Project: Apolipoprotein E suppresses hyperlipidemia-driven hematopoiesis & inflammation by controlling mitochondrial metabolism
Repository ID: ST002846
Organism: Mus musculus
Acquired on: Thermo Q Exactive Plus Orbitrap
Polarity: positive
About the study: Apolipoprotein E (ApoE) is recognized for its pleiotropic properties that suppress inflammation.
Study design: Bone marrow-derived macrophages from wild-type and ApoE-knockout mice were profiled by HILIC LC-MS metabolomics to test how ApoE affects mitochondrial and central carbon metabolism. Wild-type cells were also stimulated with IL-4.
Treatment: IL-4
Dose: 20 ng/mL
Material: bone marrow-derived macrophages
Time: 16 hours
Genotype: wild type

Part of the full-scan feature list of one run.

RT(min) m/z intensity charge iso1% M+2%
9.78 380.0277 5.8e6 1 10 -
9.78 462.0309 5.5e6 1 13 -
9.78 544.0342 4.1e6 1 17 -
9.78 626.0361 3.1e6 1 20 -
9.81 64.0159 2.1e8 - - -
9.81 298.0247 1.1e7 1 10 -
9.81 132.0768 1.1e7 1 5 -
9.81 216.0219 6.5e6 1 5 -
9.81 186.9871 3.6e6 - - -
9.81 708.0385 2.8e6 1 23 -
9.81 504.0529 2.0e6 1 20 -
9.81 790.0413 2.0e6 1 28 -
9.84 154.0586 2.2e7 1 4 -
9.84 176.0406 1.1e7 1 4 -
9.84 200.0682 8.1e6 1 7 8
9.84 184.0945 7.2e6 1 9 -
9.84 170.0326 5.8e6 1 4 10
9.84 340.0464 4.1e6 1 8 -
9.84 136.0481 3.7e6 1 6 -
9.84 266.0974 1.8e6 - - -
9.86 162.1124 4.3e6 1 6 -
9.86 422.0494 2.3e6 1 18 -
9.89 258.0437 4.4e6 - - -
9.95 146.0188 7.6e7 - - -
9.95 284.9722 1.7e7 - - -
9.95 202.9692 1.1e7 1 4 -
9.95 366.9751 9.2e6 - - -
9.95 79.9897 8.0e6 - - -
9.95 448.9782 6.3e6 1 12 9
9.95 164.0293 5.5e6 - - -
9.95 530.9815 4.3e6 - - -
9.95 328.0353 3.5e6 1 10 -
9.95 246.0323 3.1e6 - - -
9.95 612.9833 2.6e6 - - -
9.95 187.0041 2.5e6 - - -
9.95 269.0136 2.4e6 - - -
9.95 410.0383 2.2e6 1 16 -
9.95 492.0415 2.1e6 - - -
9.95 574.0440 1.7e6 1 15 -
10.00 120.9662 4.7e6 - - -
10.05 64.0160 2.0e8 - - -
10.05 146.0188 7.4e7 - - -
10.11 64.0160 1.9e8 - - -
10.14 120.9662 3.7e6 - - -
10.16 105.0423 1.0e8 - - -
10.19 64.0160 1.9e8 - - -
10.19 105.9956 5.6e6 - - -
10.19 435.0089 4.4e6 - - -
10.19 104.9885 2.2e6 - - -
10.27 134.0188 1.1e7 1 4 -
10.27 90.0550 7.5e6 1 3 -
10.30 298.0248 7.3e6 1 9 -
10.30 216.0219 6.9e6 1 5 -
10.30 284.0093 5.6e6 1 7 -
10.30 120.0032 5.1e6 - - -
10.30 380.0277 4.1e6 1 11 -
10.30 462.0310 3.9e6 - - -
10.30 544.0343 3.6e6 1 13 -
10.30 104.1069 3.3e6 - - -
10.30 202.0063 2.6e6 - - -
10.30 366.0119 2.4e6 - - -
10.30 448.0152 2.4e6 - - -
10.30 530.0185 2.4e6 1 12 -
10.30 626.0359 2.2e6 1 20 -
10.35 64.0160 1.9e8 - - -
10.35 186.9918 7.4e6 - - -
10.35 188.9994 3.5e6 - - -
10.38 104.9923 2.6e8 - - -
10.43 64.0160 1.9e8 - - -
10.46 147.0764 1.3e7 1 6 -
10.46 130.0499 3.9e6 - - -
10.49 280.0920 7.1e7 1 8 1
10.49 191.0402 3.2e7 1 4 -
10.49 355.0461 1.5e7 1 11 -
10.49 273.0434 1.4e7 - - -
10.49 519.0525 1.1e7 1 15 5
10.49 537.1948 1.0e7 1 18 -
10.49 437.0492 1.0e7 1 13 -
10.49 258.1102 8.9e6 1 10 -
10.49 601.0553 8.1e6 1 15 13
10.49 444.0979 8.1e6 1 13 -
10.49 683.0570 6.0e6 1 20 11
10.49 526.1012 5.9e6 1 15 -
10.49 765.0595 4.5e6 1 24 -
10.49 186.9884 4.1e6 - - -
10.49 847.0627 3.0e6 1 25 11
10.49 169.0584 2.6e6 - - -
10.49 448.1428 2.5e6 1 15 -
10.49 772.1081 2.0e6 1 20 -
10.49 350.9833 1.8e6 - - -
10.52 104.1070 3.6e7 1 5 -
10.52 362.0948 2.3e7 1 10 2
10.52 296.0658 1.1e7 1 9 -
10.52 268.9868 4.5e6 - - -
10.52 608.1042 3.8e6 1 14 -
10.52 690.1058 2.4e6 1 20 -
10.52 104.9883 2.2e6 - - -
10.52 722.0356 1.9e6 - - -
10.54 146.1175 2.2e6 - - -
10.57 105.9956 5.7e6 - - -
